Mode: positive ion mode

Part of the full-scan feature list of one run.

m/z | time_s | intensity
192.159 | 33 | 4.7e3
362.009 | 33 | 4.6e3
170.012 | 33 | 1.7e4
110.010 | 33 | 1.6e4
201.006 | 33 | 1.2e4
278.054 | 33 | 1.2e4
234.028 | 33 | 1.2e4
110.974 | 33 | 9.7e3
309.049 | 33 | 9.4e3
136.023 | 33 | 8.3e3
154.990 | 33 | 7.7e3
206.032 | 33 | 6.8e3
167.510 | 33 | 6.2e3
279.092 | 33 | 5.3e3
260.047 | 33 | 3.9e3
173.011 | 33 | 3.9e3
229.046 | 33 | 3.8e3
353.012 | 33 | 3.3e3
249.046 | 33 | 3.0e3
189.024 | 33 | 2.8e3
211.036 | 33 | 2.2e3
346.997 | 34 | 1.8e4
226.961 | 34 | 1.5e4
152.002 | 34 | 1.5e4
139.018 | 34 | 1.0e4
297.014 | 34 | 8.7e3
252.988 | 34 | 7.2e3
393.001 | 34 | 7.1e3
220.023 | 34 | 5.7e3
154.035 | 34 | 4.8e3
377.023 | 34 | 3.8e3
315.024 | 34 | 3.3e3
343.019 | 34 | 2.9e3
172.045 | 34 | 2.7e3
244.971 | 34 | 2.6e3
180.542 | 34 | 2.3e3
158.505 | 34 | 6.1e3
459.014 | 34 | 3.8e3
320.982 | 34 | 3.6e3
424.990 | 34 | 3.5e3
183.007 | 34 | 2.8e3
191.981 | 34 | 2.6e3
414.981 | 34 | 2.3e3
332.997 | 34 | 2.2e3
148.043 | 34 | 1.8e4
302.971 | 34 | 1.0e4
145.049 | 34 | 5.2e3
96.044 | 34 | 5.6e3
348.977 | 34 | 2.3e3
439.008 | 35 | 2.6e3
265.023 | 35 | 1.6e4
258.946 | 35 | 5.4e3
317.978 | 35 | 2.9e3
313.053 | 35 | 2.4e3
324.045 | 35 | 9.1e3
300.008 | 36 | 5.9e3
288.028 | 36 | 3.6e3
291.999 | 36 | 3.3e3
394.983 | 36 | 3.2e3
401.061 | 36 | 3.0e3
374.025 | 36 | 1.7e4
272.967 | 36 | 1.6e4
409.001 | 36 | 1.3e4
311.030 | 36 | 1.2e4
295.064 | 36 | 1.2e4
236.970 | 36 | 9.2e3
117.519 | 36 | 9.0e3
156.019 | 36 | 8.3e3
108.514 | 36 | 5.1e3
120.019 | 36 | 4.9e3
216.017 | 36 | 4.6e3
126.524 | 36 | 4.2e3
341.058 | 36 | 4.0e3
280.033 | 36 | 2.9e3
327.002 | 36 | 2.9e3
94.040 | 36 | 2.6e3
253.972 | 36 | 2.5e3
177.024 | 36 | 2.3e3
239.006 | 36 | 6.2e3
297.027 | 36 | 2.7e3
379.005 | 36 | 2.1e3
264.058 | 36 | 2.1e3
350.955 | 37 | 4.4e3
499.028 | 37 | 2.9e3
139.988 | 37 | 3.6e3
347.023 | 38 | 4.8e3
404.017 | 38 | 3.6e3
169.042 | 38 | 3.5e3
182.985 | 38 | 2.9e3
213.014 | 38 | 2.7e3
422.024 | 38 | 3.8e3
357.076 | 38 | 2.3e3
200.994 | 38 | 2.1e3
229.155 | 39 | 6.9e3
422.031 | 39 | 3.6e3
289.926 | 39 | 2.6e3
110.008 | 39 | 1.3e4
220.026 | 39 | 5.0e3
171.993 | 39 | 2.9e3
167.550 | 39 | 2.1e3
